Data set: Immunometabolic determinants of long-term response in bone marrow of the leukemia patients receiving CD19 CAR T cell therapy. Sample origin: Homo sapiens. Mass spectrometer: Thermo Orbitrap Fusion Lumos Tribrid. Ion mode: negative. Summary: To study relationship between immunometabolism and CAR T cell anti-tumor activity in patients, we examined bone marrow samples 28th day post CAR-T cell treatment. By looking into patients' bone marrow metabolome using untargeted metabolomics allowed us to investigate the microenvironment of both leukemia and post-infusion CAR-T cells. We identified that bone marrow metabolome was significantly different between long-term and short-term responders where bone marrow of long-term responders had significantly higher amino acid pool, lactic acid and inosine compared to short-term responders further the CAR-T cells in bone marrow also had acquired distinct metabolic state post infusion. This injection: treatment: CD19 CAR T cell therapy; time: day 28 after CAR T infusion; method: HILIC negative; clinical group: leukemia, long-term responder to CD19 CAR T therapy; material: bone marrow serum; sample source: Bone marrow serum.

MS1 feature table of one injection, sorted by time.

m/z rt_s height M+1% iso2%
254.9611 526 3.3e5 - -
210.9314 526 2.8e5 - -
232.9789 526 2.3e5 - -
236.9713 526 2.2e5 - -
310.9022 526 1.9e5 - -
292.9459 526 1.8e5 - -
250.9816 526 1.7e5 - -
288.9089 526 1.4e5 - -
276.9429 526 1.4e5 - -
387.0264 526 1.2e5 15 -
235.9536 526 1.0e5 - -
382.1007 526 9.9e4 - -
370.8690 526 8.8e4 26 -
293.8911 526 8.4e4 - -
262.9896 526 8.1e4 - -
299.0062 526 8.0e4 - -
334.9386 526 7.8e4 21 -
374.8948 526 7.7e4 25 -
116.9724 526 7.5e4 - -
178.9727 526 7.0e4 - -
194.9887 527 1.5e5 - -
286.9508 527 1.1e5 - -
396.1149 528 2.4e5 14 -
287.0125 529 1.9e5 - -
269.0020 530 3.9e5 - -
205.0094 530 3.1e5 8 -
139.0377 530 2.7e5 - -
203.0303 530 1.6e5 - -
269.9837 530 1.5e5 - -
256.0680 530 1.5e5 - -
98.9719 530 1.2e5 - -
137.0584 530 1.1e5 - -
285.0333 530 8.3e4 - -
351.0053 530 7.5e4 - -
176.0441 530 2.4e5 6 -
152.0023 530 8.2e4 - -
166.9837 531 1.7e5 - -
294.2274 531 8.5e4 19 -
258.0472 531 1.3e5 - -
331.1138 531 1.1e5 13 -
236.0653 532 3.3e5 11 -
93.0458 532 9.0e4 - -
286.9508 532 8.9e4 - -
72.9931 533 2.5e5 - -
85.0295 533 8.1e4 - -
250.9941 533 7.9e4 - -
275.0385 534 8.4e5 9 -
508.7454 534 6.5e5 51 -
113.0243 534 3.6e5 - -
131.0350 534 3.3e5 7 -
396.1149 534 1.8e5 - -
175.0248 534 1.6e5 - -
213.0493 534 1.4e5 - -
305.0119 534 1.0e5 - -
178.0721 534 1.0e5 - -
103.0037 534 9.1e4 - -
278.0129 534 8.7e4 - -
312.9944 534 7.1e4 - -
131.0462 534 1.1e6 5 2
409.0603 534 5.1e5 14 -
370.0869 534 2.7e5 16 -
347.0711 534 1.7e5 - -
357.0417 534 9.8e4 - -
71.0138 534 7.7e4 - -
308.0980 534 7.7e4 - -
231.0987 534 7.0e4 - -
617.7386 535 5.2e5 54 -
138.9707 535 2.1e5 - -
102.0559 536 7.5e5 - -
362.0707 536 3.1e5 - -
323.0974 536 2.8e5 12 -
272.1728 536 2.2e5 12 -
345.0794 536 1.6e5 13 -
384.0527 536 1.5e5 - -
231.0235 536 9.6e4 - -
168.0278 537 1.2e6 5 -
228.0489 537 4.7e5 7 -
371.0009 537 3.0e5 - -
266.0048 537 2.5e5 - -
528.0805 537 2.4e5 - -
353.0280 537 1.9e5 - -
111.0088 537 1.8e5 - -
357.0354 537 1.7e5 - -
349.0189 537 1.5e5 - -
331.0460 537 1.5e5 - -
287.9868 537 1.5e5 - -
135.0299 537 1.4e5 - -
375.0190 537 1.3e5 - -
114.0275 537 1.2e5 - -
372.9963 537 1.1e5 - -
113.0213 537 1.1e5 - -
550.0627 537 1.0e5 - -
244.0140 537 1.0e5 - -
147.0428 537 9.5e4 - -
353.0376 537 8.1e4 - -
168.9811 537 8.1e4 - -
173.0091 537 7.1e4 - -
267.0113 537 1.1e5 - -
239.0344 537 8.3e4 - -
195.0507 538 7.8e5 - -
250.0309 538 7.4e5 - -
696.7736 538 3.7e5 79 -
201.1357 539 2.0e5 10 -
661.2547 539 1.8e5 - -
191.0674 539 1.8e5 - -
332.0342 539 1.6e5 - -
523.7265 539 1.4e5 - -
341.9662 539 1.4e5 - -
416.1791 539 9.4e5 17 -
160.0615 539 4.5e5 - -
236.0776 539 4.3e5 - -
271.9985 539 1.8e5 - -
182.0435 539 1.2e5 - -
438.1611 539 1.2e5 - -
318.0808 539 7.3e4 - -
283.1388 539 7.0e4 - -
270.0030 540 3.9e5 - -
142.0203 540 2.4e5 - -
236.0654 540 2.2e5 - -
305.0232 540 1.1e5 - -
233.9243 540 8.3e4 - -
328.0275 540 7.0e4 - -
172.9579 540 1.4e6 - -
232.9247 540 6.0e5 - -
208.9346 540 3.3e5 - -
154.9474 540 3.3e5 - -
174.9540 540 1.5e5 - -
307.1148 540 1.5e5 - -
173.9575 540 1.3e5 14 -
292.8916 540 1.3e5 - -
286.9120 540 1.1e5 - -
232.9792 540 1.0e5 - -
256.9610 540 1.0e5 - -
93.0458 540 9.0e4 - -
292.9459 540 7.0e4 - -
210.9315 541 1.4e5 - -
194.9059 541 1.4e5 - -
282.9577 541 1.3e5 - -
234.9212 541 7.8e4 - -
276.9420 541 7.1e4 - -
178.9727 541 3.2e5 - -
217.0829 541 2.4e5 - -
274.0211 541 1.3e5 - -
239.0652 541 1.2e5 - -
260.9757 541 1.2e5 - -
174.0520 541 7.0e4 - -
198.9179 542 9.6e4 - -
329.1945 542 7.7e4 - -
96.9761 542 1.9e5 - -
295.9530 542 1.4e5 - -
114.0196 542 1.1e5 - -
188.0677 542 1.0e5 - -
88.0404 543 8.7e5 4 -
236.0153 543 3.7e5 7 -
251.9891 543 2.8e5 - -
287.0497 543 2.7e5 - -
115.0036 543 2.5e5 - -
273.9711 543 1.9e5 - -
229.0118 543 1.7e5 - -
331.0138 543 1.3e5 - -
214.0333 543 1.3e5 - -
318.0185 543 1.0e5 - -
114.0275 543 1.0e5 - -
309.0817 543 9.5e4 - -
309.0318 543 8.4e4 - -
352.9971 544 4.5e5 11 50
355.0884 544 1.8e5 - -
356.9928 544 1.6e5 - -
374.9790 544 1.1e5 - -
376.9759 544 8.1e4 - -
465.1631 545 1.6e5 - -
343.9949 545 8.6e5 12 2
268.1279 545 2.8e5 10 -
247.0936 545 2.3e5 - -
306.0837 545 1.7e5 - -
216.9284 545 1.3e5 - -
396.1150 545 8.0e4 - -
96.9696 546 1.3e6 - -
601.7780 546 6.9e5 60 -
351.0571 546 3.8e5 - -
171.0663 546 2.1e5 - -
258.0384 546 1.3e5 - -
348.0012 546 1.3e5 - -
78.9590 546 7.0e5 - -
73.0294 546 6.3e5 - -
544.2040 546 2.0e5 50 -
373.0391 546 1.1e5 - -
174.9469 546 7.2e4 - -
386.2160 547 4.0e5 16 -
96.9762 547 2.9e5 - -
229.0830 547 9.5e4 - -
304.1151 547 7.4e4 - -
172.1091 548 6.8e5 7 -
254.1122 548 1.6e5 - -
156.9975 548 1.2e5 - -
292.0681 548 8.8e4 - -
225.0493 548 4.2e5 - -
632.2055 548 1.1e5 - -
345.0085 548 1.0e5 - -
263.9399 548 9.3e4 - -
